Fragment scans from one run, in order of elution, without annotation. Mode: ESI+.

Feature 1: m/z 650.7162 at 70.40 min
633.8472	100
633.0113	30
370.4567	15
295.3467	6
632.1187	5

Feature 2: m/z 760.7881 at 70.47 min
744.9877	100
184.1251	81
744.0272	66
185.0183	22
727.0824	13
725.8479	10
561.7639	7
620.7429	6
743.3920	5
507.7655	5
701.9733	5
734.1652	5
281.3488	4
505.5355	4
715.8468	4
535.8281	4
689.9146	3
703.9480	3

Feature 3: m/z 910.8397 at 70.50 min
876.1246	100
894.0804	98
589.7534	60
611.7559	47
637.8409	44
577.7648	37
601.7672	29
587.7549	20
893.3588	19
641.9028	17
651.8046	17
591.7712	14
625.7719	11
613.7637	10
575.8264	8
615.7029	7
892.1174	7
603.7640	6
573.7186	5
627.7958	5
537.8306	5
853.0138	4
875.1960	4
639.8053	4
826.0356	3
894.8510	3
623.6887	3

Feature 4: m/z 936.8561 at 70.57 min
902.0493	100
920.0516	81
637.7390	65
603.7225	27
613.6536	18
627.7472	18
919.2974	17
677.7622	13
615.7324	13
663.8192	13
617.7379	11
577.6847	11
852.0474	11
651.7542	9
641.6930	9
879.0074	9
601.7080	8
563.6889	7
639.7573	6
665.8287	5
918.1660	5
311.3702	4
611.8103	4
589.7991	4
599.8073	4
609.8114	3

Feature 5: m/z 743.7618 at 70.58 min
743.7712	100
109.1012	95
123.1168	82
95.0856	62
137.1323	62
151.1479	54
113.0597	52
97.1012	45
155.1064	37
111.1168	35
165.1636	24
123.0805	24
137.0959	23
121.1010	21
151.1119	21
725.7546	20
179.1428	19
169.1221	17
197.1535	17
127.0752	17
179.1794	16
183.1372	15
125.1322	14
135.1169	13
165.1273	13
141.0910	13
111.0805	12
149.1325	12
193.1588	12
221.1898	11
109.0648	11
193.1940	11
163.1481	11
263.2376	11
184.0730	11
107.0855	11

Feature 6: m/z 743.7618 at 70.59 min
726.0101	100
707.9841	8
337.4095	8
687.7904	6
725.0366	6
281.3322	6
685.9327	6
602.8051	6
697.9637	5
617.8942	5
575.8849	5
505.7480	5
727.0447	5
547.7207	5
673.8441	5
267.2988	5
533.7732	5
589.7418	5
239.2902	4
561.7655	4
295.3565	4
659.9252	4
603.8835	4
645.9175	3
631.9496	3
253.3098	3
211.2261	3

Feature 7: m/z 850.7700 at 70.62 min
550.7353	100
551.7185	98
834.0288	41
605.7715	39
577.7546	35
579.7604	35
549.7446	31
604.7822	30
578.7562	29
576.7447	25
575.7757	7
603.7754	6
833.2689	4

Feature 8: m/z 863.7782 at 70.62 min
95.0856	100
123.1169	81
525.4671	79
564.5097	77
109.1012	68
590.5097	66
591.5338	62
844.9109	59
121.0999	57
261.2276	53
651.8751	50
287.1888	48
97.1012	47
421.4991	46
177.0612	45
271.7517	44
526.9178	43
295.7757	40
110.9619	37

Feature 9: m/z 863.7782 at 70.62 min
847.0511	100
564.8415	46
592.7698	44
591.8602	44
590.7725	37
563.7822	35
846.1534	34
578.7334	30
525.7626	28
565.8292	28
604.8237	26
589.7511	23
566.8374	22
576.7755	21
562.7181	21
603.7987	19
605.8705	18
808.0300	18
577.8627	16
845.3201	16
829.0200	15
575.8645	14
606.8810	14
549.7861	11
543.8253	11
548.9507	11
553.7953	9
550.7953	9
507.7805	9
579.8204	9
804.8090	9
588.7570	8
593.8203	7
607.8129	7
594.8236	6
547.6790	6

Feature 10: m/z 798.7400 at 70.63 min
525.6523	100
524.6702	88
553.6903	66
552.7009	56
523.6907	26
551.7059	14
496.6509	4
497.5875	3

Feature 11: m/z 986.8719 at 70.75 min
969.2842	100
970.1705	68
968.3881	36
950.3998	18
951.3884	14
924.1642	13
928.3151	12
913.3510	11
929.2131	10
940.1873	10
923.3752	10
926.4840	10
930.3768	8
665.8510	8
662.7486	8
959.3013	8
720.9500	8
893.4517	7
728.0834	7
589.5695	7
971.0771	6
771.2000	6
952.2737	6
635.8278	6
925.2726	6
704.6611	6
655.7628	6
677.0166	5
459.3400	5
789.8478	5
688.7892	5
777.7860	5
524.8821	5
657.6791	5
615.5950	5
912.4762	5

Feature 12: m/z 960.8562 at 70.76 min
944.1501	100
926.1465	46
943.3855	45
942.3759	11
945.2285	6
903.1650	5
703.9646	4
901.1350	4
926.9240	4
529.7919	3
826.0000	3
609.7914	3

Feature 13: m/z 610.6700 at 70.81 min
592.0354	100
352.6685	9
593.0468	4

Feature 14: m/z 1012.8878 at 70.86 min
995.3610	100
994.4734	24
577.8520	18
996.5554	16
955.2577	14
937.3593	14
949.3282	14
775.2576	14
956.3413	12
959.4492	11
713.2512	10
957.1904	10
465.7596	9
417.7545	8
576.5828	8
981.4235	8
965.0758	7
883.4291	7
549.8228	7
730.4700	7
869.1376	7
1003.6615	7
428.0493	7
935.4407	7
951.6084	7
977.5756	7
634.7190	6
687.7673	6
953.2462	6
827.2604	6
578.9427	6
872.8868	5
909.4736	5
746.9028	5
900.4974	5
510.7170	5

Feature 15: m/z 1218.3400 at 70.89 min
609.6728	100
608.6692	50
610.6765	49

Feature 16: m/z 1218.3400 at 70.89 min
609.9315	100
608.9506	53
610.8977	49

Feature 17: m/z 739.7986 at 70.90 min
608.6691	100
132.1382	19
296.3308	10
352.3933	9
590.6592	7

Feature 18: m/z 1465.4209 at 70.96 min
1454.2329	100
889.0096	50
1298.1814	47
843.0592	44
876.8666	44
1448.1752	44
789.2179	44
1290.4640	42
1199.3630	41
521.4713	41
629.8257	41
897.6918	39
836.9547	36
530.3968	34
1225.7544	34
1192.4628	33
863.8412	32
1305.7411	31
1414.2242	31
1005.3627	31
611.2400	30
585.6853	29
1390.6290	29
1015.9196	27
1210.6378	26
1403.1467	26
1456.6484	25
1068.9824	25
955.5176	25
858.3616	24
1155.6904	24
904.9137	23
1231.4386	22
360.3614	22
1405.6738	22
862.8365	21

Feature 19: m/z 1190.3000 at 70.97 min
609.6727	100
581.6415	95
610.6761	51
580.6387	51
582.6443	44
608.6686	44
296.3322	4
485.0403	3

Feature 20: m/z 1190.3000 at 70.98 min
581.8776	100
609.9138	100
610.9075	60
580.8912	52
608.9443	50
582.8826	48

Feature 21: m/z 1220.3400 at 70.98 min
610.6761	100
611.6793	69
609.6727	67
608.6704	15
612.6826	15

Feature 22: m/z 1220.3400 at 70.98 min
610.8783	100
609.8876	68
611.8608	66
612.8673	18
608.8715	17

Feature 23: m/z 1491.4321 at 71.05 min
1474.4849	100
1483.5240	75
1455.0634	68
885.1007	56
771.0248	53
1432.7378	46
1475.5638	42
1368.8291	41
976.1588	41
1146.5520	37
1205.5635	35
916.7792	35
878.7804	33
949.0988	33
905.6473	32
1319.3010	31
1430.9055	31
603.1697	29
790.8443	29
1152.9619	28
371.0009	27
1391.3101	27
1265.2999	26
1155.1544	24
911.6780	23
351.0083	23
729.4891	23
979.6874	23
1107.0770	23
1021.3101	22
1180.6738	22
1296.7650	20
1202.2805	20
1158.1307	20
810.2828	19
608.2031	19

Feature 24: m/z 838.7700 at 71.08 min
565.7090	100
564.7391	85
538.7214	70
539.7222	69
579.7313	62
578.7719	50
822.0078	32
553.7225	28
537.6917	26
551.7026	25
552.7882	24
563.7356	18
593.7551	18
566.7667	18
550.7155	17
567.7980	16
592.7765	11
577.7606	11
821.1143	8
549.7109	7
525.7103	7
536.8136	6
524.7740	5
523.7579	4

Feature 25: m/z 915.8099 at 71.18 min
899.0492	100
616.7144	100
615.7521	44
898.1439	39
590.7102	28
604.7338	28
630.7340	26
603.7300	22
633.8964	19
632.8372	18
629.7477	17
589.7098	17
881.0042	16
617.8461	16
602.7207	14
618.7509	12
897.2222	11
644.8233	9
592.8301	7
860.0387	6
591.9105	5
628.7515	5
614.8466	5
601.8369	5
622.8600	5
643.8068	4
900.0450	4
627.7443	4
605.7814	4
642.8365	4
588.8328	4
651.9434	3
631.7938	3

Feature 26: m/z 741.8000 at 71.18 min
610.6763	100
609.6718	34
132.1381	18
133.1420	5
608.6716	5

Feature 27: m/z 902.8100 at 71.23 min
886.0731	100
578.7516	61
579.7448	53
603.7615	33
577.7583	26
602.7583	25
629.7953	22
605.7901	21
885.1527	20
868.0409	19
604.8412	17
631.8049	15
628.7650	13
601.7677	13
630.7977	12
600.7325	5
576.7288	5
633.7930	5
627.7791	5
551.7173	4
550.7216	4
632.8673	4
606.7721	4
886.9819	3
607.8519	3

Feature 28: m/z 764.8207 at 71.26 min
747.9756	100
730.0292	35
746.8586	27
536.7797	14
712.0742	7
608.8623	6
508.7226	6
689.9402	6
496.7000	6
535.8281	5
564.8180	5

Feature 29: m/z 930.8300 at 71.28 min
914.0460	100
649.6909	57
913.0973	42
606.7297	38
605.7443	35
625.7150	33
630.7312	27
629.7249	18
607.7385	17
604.7856	17
631.7252	14
896.0646	10
628.7542	10
603.7474	9
651.7141	9
675.7427	6
623.7522	6
632.6973	6
591.8817	5
912.1321	5
627.8450	5
647.7346	5
597.7811	4
633.7511	4
579.7391	4
656.8743	3
592.7004	3
657.9242	3
895.0972	3
578.7678	3
658.8286	3

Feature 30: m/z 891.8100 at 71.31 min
591.7260	100
875.1327	93
592.7324	79
590.7166	54
605.7451	52
606.7934	42
874.1185	38
553.6755	37
604.7540	33
571.6727	25
618.8273	24
603.7590	22
593.7495	20
617.7930	19
535.7670	19
577.7112	18
579.7407	16
594.7211	16
619.7629	16
620.7680	16
578.6732	15
589.7349	15
566.7242	13
873.3281	12
564.6990	12
565.8175	12
609.6613	10
857.1034	10
576.6543	9
580.7714	9
616.7966	9
631.8330	8
289.3405	8
602.7681	6
551.6753	6
563.7543	5

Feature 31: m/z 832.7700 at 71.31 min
184.0729	100
267.2678	45
323.3307	29
295.3002	22
239.2357	10
97.1010	10
185.0776	8
397.7080	6
200.0889	6
189.8726	6
126.8887	5

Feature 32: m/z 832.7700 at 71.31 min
815.0990	100
816.0713	55
561.8058	25
575.6809	17
587.8032	16
355.2536	14
797.1831	9
184.1638	9
566.8917	8
535.6973	7
580.6595	7
574.7512	7
772.9288	7
647.9324	6
562.7495	6
576.8953	6
777.1311	6
520.9705	6
503.2934	6
563.8630	5
817.2296	5
592.9127	4
774.0387	4
745.0537	4
356.4346	4
550.7075	4
548.7695	4
560.0187	4
547.7524	4
549.6491	4
578.8278	4
787.1139	3
510.9614	3
477.0043	3
775.0935	3
798.0839	3

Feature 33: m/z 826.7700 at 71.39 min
553.7008	100
552.7207	90
551.7638	26
525.6965	11
581.7502	10
524.7003	10
580.7773	8
554.4207	6
523.7379	3

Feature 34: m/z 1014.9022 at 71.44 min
997.2671	100
998.3276	41
979.5525	35
980.3217	24
954.3114	24
788.2239	20
662.9594	18
763.7070	16
605.7719	16
701.9847	15
955.2990	14
995.4210	14
629.8945	14
715.8318	14
959.1678	14
861.3157	12
517.2176	12
999.6702	11
783.8115	11
597.5145	11
588.8135	11
962.1506	10
749.2441	10
971.9253	10
952.4873	10
871.0699	9
617.9691	9
899.2477	9
769.3695	9
483.6502	9
726.9424	9
906.9032	8
776.1891	8
454.4910	8
342.3879	8
895.2384	8

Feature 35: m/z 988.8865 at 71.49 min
972.1791	100
971.3610	88
970.4375	72
954.1816	44
606.9067	35
604.7394	32
933.2336	30
929.7919	28
705.9205	25
605.7180	23
915.1310	22
911.9678	21
666.8621	20
924.2527	19
647.8182	16
649.7745	16
946.3372	15
608.8915	15
882.2592	15
715.9668	15
926.2393	14
903.8127	14
690.1705	13
858.9302	13
952.9403	13
732.0150	13
980.7909	13
603.7469	13
703.9237	12
942.1282	12
876.1562	12
945.6196	11
679.7379	11
833.4861	11
821.6249	11
859.9175	11

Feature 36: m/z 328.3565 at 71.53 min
311.2402	100
198.9289	5

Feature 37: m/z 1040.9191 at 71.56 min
1023.3685	100
1022.5154	53
983.2250	31
1005.5916	27
464.7184	26
995.1185	23
586.8066	23
1024.3220	18
795.9418	17
558.6389	16
604.8826	15
984.3290	14
1006.4210	14
773.1801	14
500.8352	13
947.9576	12
743.1390	12
988.6635	11
944.2815	11
434.7913	11
824.8102	11
1004.4243	10
939.5909	10
840.1532	10
996.4062	10
1003.7306	10
482.5324	9
941.6322	9
659.7795	9
870.1029	9
1007.2249	9
633.2248	9
714.0179	9
605.7972	8
618.8958	8
871.1556	8

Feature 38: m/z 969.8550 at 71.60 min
952.2527	100
953.1527	33
951.3954	31
668.8103	16
650.8572	16
669.8783	11
667.6104	10
913.7456	10
909.3013	9
688.4840	7
933.1991	6
603.8529	6
912.1901	6
629.7829	6
935.1304	6
649.8743	5
934.2706	5
686.8940	5
647.7964	5
689.2041	5
760.1647	5
910.1156	5
631.5740	5
671.6765	4
644.9065	4
670.8972	4
646.7230	4
645.8264	4
871.2854	3
577.7190	3
842.1700	3
897.8591	3
929.3564	3
617.9988	3

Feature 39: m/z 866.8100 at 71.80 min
593.7368	100
567.7248	99
566.7448	88
579.7231	88
592.7651	83
565.7401	70
578.7278	68
564.7126	39
850.0297	33
607.7705	26
577.7292	23
591.7610	21
606.7700	19
552.7031	18
553.7026	18
581.7252	15
580.7471	14
563.6981	11
594.7274	9
538.7720	8
849.1116	8
551.7228	7
595.7544	7
539.7142	7
605.7847	6
621.8312	5
620.8048	3
848.1625	3

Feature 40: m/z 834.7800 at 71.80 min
184.0730	100
566.6228	59
179.2303	31
729.0175	31
220.0864	30
573.4172	28
350.1026	28
103.8765	27
170.9864	24

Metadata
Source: Homo sapiens
Instrument: LTQ Orbitrap Velos
Preparation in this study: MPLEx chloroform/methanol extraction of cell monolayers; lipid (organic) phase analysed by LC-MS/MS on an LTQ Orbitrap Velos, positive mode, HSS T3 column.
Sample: time: 12 h; material: primary human airway epithelial cells; method: lipidomics LC-MS/MS positive mode, HSS T3 column, LTQ Orbitrap Velos; treatment: icMERS-CoV infection
Project: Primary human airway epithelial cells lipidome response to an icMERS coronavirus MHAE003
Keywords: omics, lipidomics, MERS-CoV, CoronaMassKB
